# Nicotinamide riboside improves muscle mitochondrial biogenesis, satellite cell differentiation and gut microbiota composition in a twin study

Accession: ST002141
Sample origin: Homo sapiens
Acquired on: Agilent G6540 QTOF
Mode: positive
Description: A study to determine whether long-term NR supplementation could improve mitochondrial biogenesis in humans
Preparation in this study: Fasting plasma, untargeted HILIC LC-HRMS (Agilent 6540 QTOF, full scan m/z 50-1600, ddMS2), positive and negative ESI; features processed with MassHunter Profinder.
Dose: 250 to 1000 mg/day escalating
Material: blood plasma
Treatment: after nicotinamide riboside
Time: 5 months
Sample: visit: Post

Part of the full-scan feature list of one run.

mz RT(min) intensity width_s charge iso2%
607.254 0.46 2.4e3 2 - -
286.145 0.47 9.8e4 2 1 2
320.171 0.47 9.7e4 2 1 3
297.242 0.47 1.2e4 3 1 -
521.420 0.47 1.2e4 3 1 -
424.364 0.47 9.4e3 3 1 -
468.390 0.47 9.2e3 3 - -
619.494 0.47 8.6e3 3 1 -
295.227 0.47 8.3e3 3 1 -
556.297 0.47 7.9e3 2 - -
380.338 0.47 7.3e3 3 1 -
617.476 0.47 6.4e3 2 1 -
326.307 0.47 6.2e3 2 - -
496.275 0.47 6.0e3 3 - -
641.545 0.47 5.9e3 2 - -
639.531 0.47 5.8e3 2 - -
99.044 0.47 5.5e3 2 - -
469.391 0.47 5.1e3 2 - -
519.405 0.47 5.0e3 2 - -
633.453 0.47 4.5e3 2 - -
540.446 0.47 4.1e3 4 - -
549.447 0.47 4.0e3 2 - -
573.333 0.47 4.0e3 2 - -
313.238 0.47 3.8e3 2 - -
637.511 0.47 3.4e3 2 - -
523.434 0.47 3.3e3 4 - -
303.144 0.47 3.2e3 2 - -
541.295 0.47 3.2e3 2 - -
277.215 0.47 3.0e3 2 - -
609.476 0.47 2.5e3 2 - -
541.450 0.47 2.4e3 4 - -
183.078 0.48 1.4e4 2 - -
315.134 0.48 1.3e4 4 - -
415.212 0.48 1.2e4 2 - -
239.128 0.48 1.2e4 2 - -
432.239 0.48 1.1e4 2 - -
324.202 0.48 9.1e3 2 1 -
512.416 0.48 6.4e3 4 1 -
158.154 0.48 6.3e3 8 - -
163.075 0.48 5.6e3 2 - -
698.360 0.48 5.3e3 2 - -
556.443 0.48 4.2e3 4 - -
540.302 0.48 3.7e3 2 - -
600.469 0.48 2.5e3 7 - -
387.194 0.49 1.4e5 2 1 -
471.348 0.49 6.0e4 2 1 -
200.165 0.49 2.0e4 2 - -
212.020 0.49 8.3e3 2 - -
109.101 0.49 5.3e3 2 - -
804.459 0.49 4.1e3 2 - -
198.149 0.49 3.4e3 4 - -
127.112 0.49 3.1e3 2 - -
331.131 0.49 2.8e3 2 - -
848.483 0.49 2.5e3 2 - -
311.222 0.49 2.4e3 3 - -
752.375 0.49 2.4e3 5 - -
207.160 0.50 3.1e4 2 - -
431.316 0.50 1.8e4 2 1 -
182.058 0.50 1.8e4 2 - -
338.181 0.50 1.3e4 2 1 -
165.031 0.50 1.2e4 2 - -
512.270 0.50 3.2e3 6 1 -
514.286 0.51 1.1e5 2 1 5
655.316 0.51 2.1e4 2 1 -
762.411 0.51 7.9e3 2 - -
406.208 0.51 3.3e3 2 - -
397.310 0.51 3.2e3 2 - -
266.160 0.52 4.3e4 2 1 -
249.133 0.52 3.9e4 2 - -
136.112 0.52 5.4e3 13 - -
547.219 0.52 5.0e3 3 1 -
251.186 0.52 4.0e3 2 - -
536.270 0.52 2.9e3 2 - -
312.162 0.52 2.3e3 2 - -
301.119 0.53 6.3e3 4 - -
284.331 0.53 2.6e3 2 - -
452.213 0.53 2.4e3 2 - -
240.144 0.54 5.6e3 2 - -
396.223 0.54 5.4e3 2 1 -
111.117 0.54 2.5e3 4 - -
898.464 0.54 2.5e3 2 1 -
336.319 0.54 2.4e3 5 - -
195.088 0.55 1.4e5 2 1 -
338.182 0.55 1.1e4 2 - -
289.119 0.55 7.6e3 2 - -
211.145 0.55 5.7e3 3 - -
205.097 0.55 4.2e3 2 - -
193.144 0.55 4.0e3 2 - -
198.053 0.56 3.9e4 2 - -
181.026 0.56 2.6e4 2 - -
363.218 0.56 1.3e4 2 1 -
225.064 0.56 8.5e3 2 - -
370.208 0.56 7.0e3 2 - -
197.129 0.56 6.3e3 2 - -
593.334 0.57 8.6e3 2 1 -
595.349 0.58 1.2e4 2 1 -
271.206 0.58 1.2e4 2 - -
442.161 0.58 5.9e3 3 - -
288.233 0.58 5.6e3 3 - -
597.361 0.58 3.6e3 2 - -
114.091 0.59 2.9e6 2 1 -
227.176 0.59 3.5e5 2 - -
69.070 0.59 6.9e3 2 - -
79.054 0.59 6.5e3 2 - -
96.081 0.59 4.5e3 2 - -
478.198 0.59 3.8e3 2 1 -
776.540 0.59 3.5e3 4 1 -
210.222 0.60 6.1e3 2 - -
220.147 0.60 6.0e3 2 - -
583.255 0.61 2.4e4 2 - -
333.145 0.61 2.3e4 4 1 3
125.107 0.61 2.5e3 12 - -
284.171 0.62 1.3e4 2 - -
267.144 0.62 1.0e4 2 - -
460.275 0.63 1.9e4 2 1 -
631.240 0.63 4.6e3 2 1 -
416.246 0.63 4.3e3 2 - -
146.980 0.63 4.2e3 4 - -
103.956 0.63 2.8e3 5 - -
647.235 0.63 2.6e3 6 1 -
665.246 0.64 3.1e4 4 1 10
584.263 0.64 3.0e4 3 - -
585.269 0.64 2.9e4 3 1 -
144.982 0.64 1.0e4 4 - -
144.102 0.64 1.0e4 2 - -
144.175 0.64 6.5e3 2 - -
184.206 0.64 3.4e3 3 - -
181.073 0.65 1.7e4 4 - -
166.159 0.65 9.8e3 2 - -
874.668 0.65 8.1e3 2 1 -
876.684 0.65 8.0e3 2 1 -
872.653 0.65 5.4e3 2 1 -
878.699 0.65 5.0e3 2 1 -
538.483 0.65 4.3e3 2 - -
350.326 0.65 2.5e3 12 - -
900.684 0.65 2.4e3 2 - -
818.609 0.66 1.9e5 2 1 -
100.076 0.66 4.9e4 2 - -
816.592 0.66 3.7e4 2 1 -
854.572 0.66 2.8e4 2 1 -
848.652 0.66 2.2e4 2 1 -
846.637 0.66 1.7e4 2 1 -
850.668 0.66 1.7e4 2 1 22
824.648 0.66 1.6e4 3 - -
862.633 0.66 1.2e4 2 1 28
228.233 0.66 1.2e4 3 1 -
844.622 0.66 7.8e3 2 1 -
842.605 0.66 3.2e3 2 - -
834.604 0.67 7.7e5 2 1 30
794.609 0.67 6.6e5 2 1 -
832.589 0.67 3.9e5 2 1 -
766.578 0.67 3.4e5 2 1 -
792.593 0.67 3.2e5 2 1 -
790.578 0.67 9.2e4 2 1 -
830.572 0.67 7.3e4 2 1 -
130.159 0.67 5.4e4 2 - -
765.564 0.67 2.1e4 2 - -
856.585 0.67 1.8e4 2 1 -
860.618 0.67 1.2e4 2 1 -
858.601 0.67 1.1e4 2 1 -
828.556 0.67 6.4e3 2 - -
1584.176 0.67 3.0e3 2 1 -
806.574 0.68 2.9e6 2 1 -
808.588 0.68 1.6e6 2 1 -
810.604 0.68 1.1e6 2 1 25
768.593 0.68 2.8e5 2 1 -
1590.155 0.68 1.1e5 2 1 86
804.558 0.68 7.7e4 4 1 -
1576.172 0.68 2.5e4 2 1 74
1550.157 0.68 1.5e4 2 1 85
1581.189 0.68 5.4e3 2 - -
782.574 0.69 2.4e6 2 1 -
784.589 0.69 2.0e6 3 1 -
786.604 0.69 1.6e6 3 1 16
780.559 0.69 5.8e5 2 1 -
1566.155 0.69 1.6e5 2 1 92
1564.141 0.69 1.1e5 2 1 -
742.578 0.69 7.7e4 2 1 -
1562.124 0.69 2.5e4 2 1 -
426.360 0.69 2.0e4 3 1 -
778.544 0.69 1.8e4 2 1 -
1526.148 0.69 9.2e3 2 1 -
428.375 0.69 5.2e3 4 - -
1524.144 0.69 5.2e3 2 1 -
740.562 0.69 3.9e3 2 1 -
758.574 0.70 6.6e6 3 1 -
1516.142 0.70 3.6e5 2 1 88
1542.155 0.70 2.4e5 2 1 86
1540.141 0.70 1.6e5 2 1 -
773.593 0.70 4.4e4 2 - -
1538.124 0.70 3.6e4 2 - -
184.074 0.70 3.1e4 4 1 -
754.542 0.70 2.0e4 2 1 -
1502.138 0.70 1.0e4 3 - -
125.000 0.70 4.6e3 4 - -
1500.136 0.70 3.8e3 2 1 -
716.560 0.70 3.5e3 4 1 -
759.436 0.70 2.5e3 4 - -
756.558 0.71 3.9e5 2 1 -
732.557 0.71 3.2e5 2 1 19
730.542 0.71 1.3e5 2 1 -
1514.123 0.71 4.5e4 2 1 -
1490.121 0.71 3.6e4 2 1 64
195.123 0.71 2.8e4 4 1 -
400.344 0.71 1.8e4 2 1 -
1488.106 0.71 1.6e4 2 1 -
398.327 0.71 8.8e3 2 1 -
1464.105 0.71 5.8e3 2 1 -
1512.109 0.71 5.6e3 2 1 -
721.561 0.71 4.8e3 2 - -
212.149 0.71 4.2e3 4 - -
1462.087 0.71 2.7e3 2 - -
1476.125 0.71 2.4e3 2 - -
370.296 0.72 9.1e4 2 1 -
706.540 0.72 4.3e4 2 1 11
185.129 0.72 2.4e4 2 - -
372.311 0.72 2.1e4 2 1 -
704.525 0.72 1.7e4 2 1 -
678.508 0.72 1.3e4 2 1 8
122.097 0.72 8.6e3 3 - -
394.296 0.72 4.8e3 2 - -
227.176 0.72 3.6e3 2 - -
368.280 0.73 4.2e4 3 1 -
585.271 0.73 3.2e4 3 1 8
750.544 0.73 1.8e4 2 1 -
724.527 0.73 1.3e4 2 1 -
1342.833 0.73 9.7e3 2 1 59
151.097 0.73 8.7e3 2 - -
392.280 0.73 6.5e3 2 - -
798.584 0.73 4.2e3 3 1 -
168.123 0.73 3.8e3 2 - -
1509.110 0.73 3.5e3 4 - -
316.212 0.73 3.4e3 3 - -
1370.861 0.73 2.8e3 2 - -
753.562 0.73 2.8e3 5 - -
1511.123 0.73 2.5e3 4 - -
184.170 0.74 2.5e4 2 1 -
356.280 0.74 1.2e4 3 1 -
726.541 0.74 6.1e3 3 1 -
722.512 0.74 5.0e3 2 1 -
464.388 0.74 4.9e3 2 - -
174.149 0.74 4.7e3 2 - -
793.587 0.74 4.2e3 6 - -
599.390 0.74 3.5e3 2 - -
424.362 0.74 2.6e3 43 - -
344.280 0.75 9.0e4 2 1 3
366.264 0.75 1.4e4 3 1 -
764.523 0.75 1.4e4 2 1 -
114.092 0.75 1.2e4 7 - -
136.112 0.75 3.9e3 19 - -
802.595 0.75 2.7e3 3 1 -
142.159 0.75 2.6e3 2 - -
342.265 0.76 1.0e5 3 1 -
776.577 0.76 1.4e4 4 1 -
775.573 0.76 8.9e3 2 - -
740.524 0.76 5.2e3 2 1 -
700.527 0.76 3.4e3 3 1 -
123.117 0.76 2.4e3 2 - -
138.128 0.77 5.5e3 2 - -
482.405 0.77 4.4e3 46 - -
340.259 0.78 4.3e4 3 1 -
330.264 0.78 8.6e3 3 1 13
125.107 0.78 2.5e3 40 - -
716.525 0.80 3.1e3 3 - -
438.379 0.81 4.7e3 44 - -
316.249 0.82 2.8e5 4 1 2
328.249 0.82 3.1e4 4 1 13
288.290 0.82 2.4e3 11 - -
153.066 0.83 4.1e4 4 1 -
140.143 0.83 1.7e4 3 1 -
146.081 0.83 4.6e3 3 - -
386.290 0.83 2.7e3 4 1 -
207.076 0.83 2.5e3 5 - -
338.233 0.84 3.7e3 4 - -
198.128 0.84 3.6e3 35 - -
136.039 0.84 3.0e3 2 - -
174.149 0.85 5.5e4 3 1 -
284.171 0.85 2.3e4 2 1 -
267.144 0.85 1.2e4 2 - -
146.980 0.85 4.6e3 18 - -
633.256 0.85 2.9e3 6 1 -
314.233 0.86 8.4e4 4 1 -
315.236 0.86 1.6e4 5 - -
183.113 0.86 4.1e3 2 - -
190.144 0.86 3.8e3 4 - -
158.154 0.87 3.2e3 14 - -
144.982 0.88 8.6e3 18 - -
124.112 0.88 3.7e3 2 - -
442.353 0.88 3.6e3 4 1 -
184.170 0.89 1.0e5 3 1 -
601.266 0.89 7.0e3 5 1 11
160.097 0.89 6.6e3 3 - -
103.955 0.89 2.8e3 19 - -
312.217 0.90 2.1e4 3 1 -
146.081 0.90 6.7e3 3 - -
96.044 0.90 2.5e3 2 - -
811.669 0.91 3.7e4 5 1 28
156.138 0.91 7.5e3 2 - -
300.213 0.91 5.5e3 4 - -
453.344 0.92 4.2e4 4 1 5
809.652 0.92 9.6e3 6 1 -
799.668 0.92 3.8e3 5 1 -
797.651 0.92 3.3e3 6 1 -
807.632 0.92 3.2e3 5 - -
358.260 0.92 3.0e3 5 - -
663.453 0.92 2.7e3 37 1 -
805.620 0.92 2.7e3 6 - -
288.218 0.93 1.5e5 3 1 2
785.652 0.93 1.5e4 6 - -
783.635 0.93 6.8e3 6 - -
416.336 0.93 3.2e3 3 1 -
310.202 0.94 4.5e4 4 1 -
414.321 0.94 4.3e3 4 1 -
781.619 0.94 2.7e3 6 - -
172.134 0.94 2.6e3 3 - -
301.119 0.94 2.5e3 10 1 -
757.621 0.95 1.5e4 6 - -
150.059 0.95 1.3e4 2 1 -
121.051 0.95 7.7e3 18 - -
922.010 0.95 6.9e3 19 - -
86.060 0.95 5.1e3 2 - -
190.144 0.95 4.1e3 3 - -
276.198 0.95 4.0e3 4 1 -
228.196 0.96 3.5e3 18 - -
412.306 0.96 2.6e3 3 - -
116.107 0.96 2.6e3 3 - -
666.333 0.97 3.4e4 3 1 14
338.342 0.97 1.2e4 34 1 -
342.185 0.97 4.8e3 2 2 -
202.180 0.97 4.1e3 4 1 -
755.606 0.97 3.5e3 6 1 -
274.184 0.99 4.4e3 3 - -
284.295 0.99 3.1e3 18 - -
729.591 1.00 6.6e4 5 1 -
727.574 1.00 1.2e4 5 1 -
388.305 1.00 7.6e3 3 1 -
310.311 1.00 4.4e3 37 - -
386.290 1.01 1.2e4 4 1 -
715.575 1.01 5.8e3 5 1 -
343.296 1.01 3.5e3 4 1 -
717.589 1.02 6.3e3 5 1 13
725.556 1.02 4.6e3 5 1 -
144.138 1.02 2.7e3 3 - -
703.576 1.03 3.1e5 5 1 9
741.530 1.03 2.7e3 5 1 -
184.073 1.04 4.4e3 7 - -
1404.124 1.04 3.3e3 4 1 88
384.274 1.04 2.8e3 4 - -
286.202 1.05 9.4e4 3 1 -
61.039 1.05 2.5e4 2 - -
121.072 1.05 4.2e3 2 - -
288.214 1.05 3.3e3 3 - -
701.560 1.06 1.8e5 5 1 -
180.066 1.06 4.6e3 3 1 -
689.559 1.07 3.1e4 5 1 9
418.207 1.07 3.6e3 3 1 -
675.544 1.09 1.2e5 5 1 9
687.543 1.09 3.3e3 5 1 -
468.389 1.09 2.6e3 45 - -
673.528 1.10 2.6e4 5 1 -
566.427 1.11 1.7e4 4 1 7
661.527 1.11 4.9e3 5 1 -
432.311 1.11 2.7e3 4 1 -
570.457 1.11 2.4e3 155 1 -
360.274 1.12 1.0e4 4 1 -
142.123 1.12 5.3e3 5 - -
394.353 1.12 4.4e3 45 - -
220.118 1.12 4.4e3 3 1 -
647.512 1.13 1.4e4 4 1 8
358.258 1.14 4.5e3 4 1 -
120.065 1.14 4.0e3 4 - -
272.186 1.15 3.5e3 3 1 -
103.955 1.15 2.9e3 16 - -
645.496 1.15 2.6e3 5 1 -
284.186 1.15 2.5e3 4 1 -
139.050 1.16 1.8e4 3 1 -
144.982 1.16 8.4e3 17 - -
260.186 1.17 3.1e4 2 1 -
192.160 1.17 1.7e4 3 1 -
508.375 1.18 5.6e3 4 1 -
619.481 1.18 2.6e3 5 1 -
550.387 1.19 3.6e3 4 - -
568.340 1.20 2.1e4 4 1 -
570.354 1.20 6.5e3 4 1 -
506.361 1.20 5.8e3 4 1 -
544.340 1.21 5.4e4 4 1 -
494.361 1.21 4.5e3 4 1 -
548.369 1.21 4.3e3 4 1 -
408.368 1.21 2.4e3 43 - -
546.354 1.22 2.4e4 4 1 -
524.372 1.23 2.6e5 4 1 5
480.345 1.24 6.6e4 4 1 5
1045.718 1.24 1.0e4 3 1 -
1001.692 1.24 3.1e3 3 1 -
1003.707 1.24 2.4e3 3 1 -
522.356 1.25 3.7e5 4 1 -
542.324 1.25 1.4e4 5 1 -
1043.702 1.25 9.5e3 3 1 -
258.170 1.26 3.3e3 3 - -
593.333 1.26 3.3e3 4 1 -
